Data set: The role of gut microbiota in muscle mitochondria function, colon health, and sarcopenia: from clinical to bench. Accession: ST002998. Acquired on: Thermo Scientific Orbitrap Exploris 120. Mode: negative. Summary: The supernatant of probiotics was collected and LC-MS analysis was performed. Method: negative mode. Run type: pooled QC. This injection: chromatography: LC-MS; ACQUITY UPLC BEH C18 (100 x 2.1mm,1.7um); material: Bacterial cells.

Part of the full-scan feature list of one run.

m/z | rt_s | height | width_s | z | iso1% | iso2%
193.1 | 145 | 2.9e5 | 3 | - | - | -
603.4 | 145 | 2.3e5 | 3 | - | - | -
419.2 | 145 | 2.0e5 | 4 | - | - | -
593.3 | 145 | 1.9e5 | 3 | - | - | -
109.0 | 145 | 1.5e5 | 6 | - | - | -
663.3 | 145 | 1.1e5 | 2 | - | - | -
374.2 | 145 | 1.1e5 | 7 | - | - | -
379.2 | 145 | 1.1e5 | 6 | - | - | -
83.0 | 145 | 1.0e5 | 13 | - | - | -
422.1 | 145 | 9.1e4 | 3 | - | - | -
156.1 | 146 | 1.7e6 | 3 | - | - | -
534.3 | 146 | 2.3e5 | 4 | - | - | -
493.2 | 146 | 1.5e5 | 7 | - | - | -
352.2 | 146 | 1.1e5 | 6 | - | - | -
297.2 | 146 | 1.0e5 | 10 | - | - | -
173.1 | 147 | 1.5e6 | 4 | - | - | -
600.2 | 147 | 1.0e6 | 3 | 1 | 32 | -
439.2 | 147 | 5.8e5 | 3 | - | - | -
320.2 | 147 | 4.7e5 | 3 | - | - | -
203.1 | 147 | 2.3e5 | 5 | - | - | -
185.1 | 147 | 1.6e5 | 9 | - | - | -
288.0 | 147 | 1.5e5 | 3 | - | - | -
435.2 | 147 | 1.2e5 | 7 | - | - | -
210.1 | 147 | 1.2e6 | 5 | - | - | -
376.2 | 147 | 7.4e5 | 3 | - | - | -
557.3 | 147 | 4.7e5 | 3 | - | - | -
504.2 | 147 | 4.0e5 | 3 | - | - | -
318.1 | 147 | 3.9e5 | 7 | - | - | -
265.1 | 147 | 2.5e5 | 3 | - | - | -
353.2 | 147 | 7.9e4 | 3 | - | - | -
219.1 | 148 | 1.5e6 | 3 | 1 | 10 | -
272.2 | 148 | 8.2e5 | 3 | - | - | -
141.0 | 148 | 7.3e5 | 14 | - | - | -
304.1 | 148 | 4.5e5 | 4 | - | - | -
500.3 | 148 | 4.4e5 | 3 | - | - | -
170.1 | 148 | 4.4e5 | 3 | - | - | -
443.2 | 148 | 2.8e5 | 3 | - | - | -
496.3 | 148 | 2.7e5 | 5 | 1 | 36 | -
669.4 | 148 | 2.6e5 | 5 | 1 | 40 | -
200.1 | 148 | 2.5e5 | 3 | - | - | -
